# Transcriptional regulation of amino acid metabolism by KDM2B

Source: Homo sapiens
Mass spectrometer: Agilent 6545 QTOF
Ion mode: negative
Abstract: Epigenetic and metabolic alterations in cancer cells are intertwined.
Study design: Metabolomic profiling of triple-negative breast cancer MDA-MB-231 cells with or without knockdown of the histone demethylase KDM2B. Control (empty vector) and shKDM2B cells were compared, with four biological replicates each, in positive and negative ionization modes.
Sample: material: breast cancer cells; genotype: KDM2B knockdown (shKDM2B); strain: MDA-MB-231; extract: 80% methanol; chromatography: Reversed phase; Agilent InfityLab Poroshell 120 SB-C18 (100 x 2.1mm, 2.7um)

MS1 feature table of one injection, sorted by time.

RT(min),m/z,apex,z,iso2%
15.25,351.0089,6.1e4,-,-
15.25,533.0048,5.4e4,-,-
15.25,515.0136,5.4e4,-,-
15.25,679.0191,4.5e4,-,-
15.25,371.0148,3.9e4,-,-
15.26,311.2232,1.3e5,-,-
15.26,227.1647,4.9e4,-,-
15.26,129.0545,4.8e4,-,-
15.26,647.0552,3.7e4,-,-
15.27,269.1309,2.6e5,1,-
15.27,283.1915,8.3e4,1,-
15.27,545.0236,4.9e4,-,-
15.27,643.0206,4.4e4,-,-
15.27,241.1809,3.7e4,-,-
15.27,413.0246,3.7e4,-,-
15.28,340.1875,7.3e4,-,-
15.28,525.0173,4.1e4,-,-
15.28,427.0023,3.9e4,-,-
15.29,733.0289,6.3e4,-,-
15.29,243.1603,5.9e4,-,-
15.29,493.0107,5.7e4,-,-
15.29,617.0038,4.6e4,-,-
15.29,461.0048,4.1e4,-,-
15.29,499.0195,4.1e4,-,-
15.29,829.0495,3.7e4,-,-
15.30,539.0148,5.0e4,-,-
15.30,679.0600,4.4e4,-,-
15.30,475.0013,4.3e4,-,-
15.30,571.0210,4.0e4,-,-
15.30,348.0597,4.0e4,-,-
15.30,649.0105,3.9e4,-,-
15.31,561.0172,5.5e4,-,-
15.31,535.0208,5.1e4,-,-
15.31,615.0077,4.8e4,-,-
15.31,286.9966,4.4e4,-,-
15.31,647.0136,4.3e4,-,-
15.32,247.1700,5.7e4,-,-
15.32,327.2176,5.2e4,-,-
15.32,719.0129,4.9e4,-,-
15.32,759.0444,3.7e4,-,-
15.33,215.1649,4.4e4,-,-
15.33,315.0279,3.8e4,-,-
15.33,477.0179,3.7e4,-,-
15.33,271.1915,3.6e4,-,-
15.34,502.9950,3.6e4,-,-
15.35,129.0198,5.9e4,-,-
15.35,273.1272,4.1e4,-,-
15.36,173.0269,1.6e5,-,-
15.36,409.1082,7.3e4,1,-
15.36,146.0110,4.3e4,-,-
15.36,559.0026,3.8e4,-,-
15.37,679.0203,4.5e4,-,-
15.37,589.0313,4.4e4,-,-
15.37,495.0075,4.2e4,-,-
15.38,661.0323,3.7e4,-,-
15.40,559.0217,3.7e4,-,-
15.40,445.0113,3.6e4,-,-
15.41,355.1954,7.7e4,1,-
15.41,535.0019,4.2e4,-,-
15.42,563.0340,4.3e4,-,-
15.42,301.0122,4.2e4,-,-
15.42,395.0135,3.7e4,-,-
15.42,365.0240,3.6e4,-,-
15.43,585.0179,3.9e4,-,-
15.43,475.0013,3.6e4,-,-
15.44,571.0213,3.7e4,-,-
15.45,627.0275,3.9e4,-,-
15.47,448.3072,1.5e5,1,-
15.47,563.0140,4.7e4,-,-
15.47,500.9995,4.5e4,-,-
15.47,161.0443,4.5e4,-,-
15.47,475.0208,3.6e4,-,-
15.48,267.1601,1.0e5,-,-
15.48,287.2233,5.4e4,-,-
15.48,525.0176,3.8e4,-,-
15.48,503.0151,3.6e4,-,-
15.49,269.0059,4.3e4,-,-
15.49,577.0123,3.9e4,-,-
15.49,623.0149,3.7e4,-,-
15.50,351.0089,5.4e4,-,-
15.50,540.9919,3.8e4,-,-
15.50,565.0491,3.7e4,-,-
15.51,262.1817,6.1e4,-,-
15.51,498.2903,4.5e4,1,-
15.51,273.1272,4.4e4,-,-
15.51,647.0135,4.1e4,-,-
15.52,441.0982,2.4e5,1,-
15.52,305.1869,1.5e5,1,-
15.52,751.0186,4.4e4,-,-
15.52,547.0204,4.1e4,-,-
15.52,584.9990,3.6e4,-,-
15.53,453.2868,2.0e5,1,-
15.53,407.2812,9.5e4,1,-
15.53,361.1078,4.8e4,-,-
15.53,351.0476,4.7e4,-,-
15.53,589.0311,4.1e4,-,-
15.53,527.0143,3.8e4,-,-
15.54,341.1790,2.3e5,1,-
15.54,453.0991,9.7e4,1,-
15.55,349.0559,8.1e4,-,-
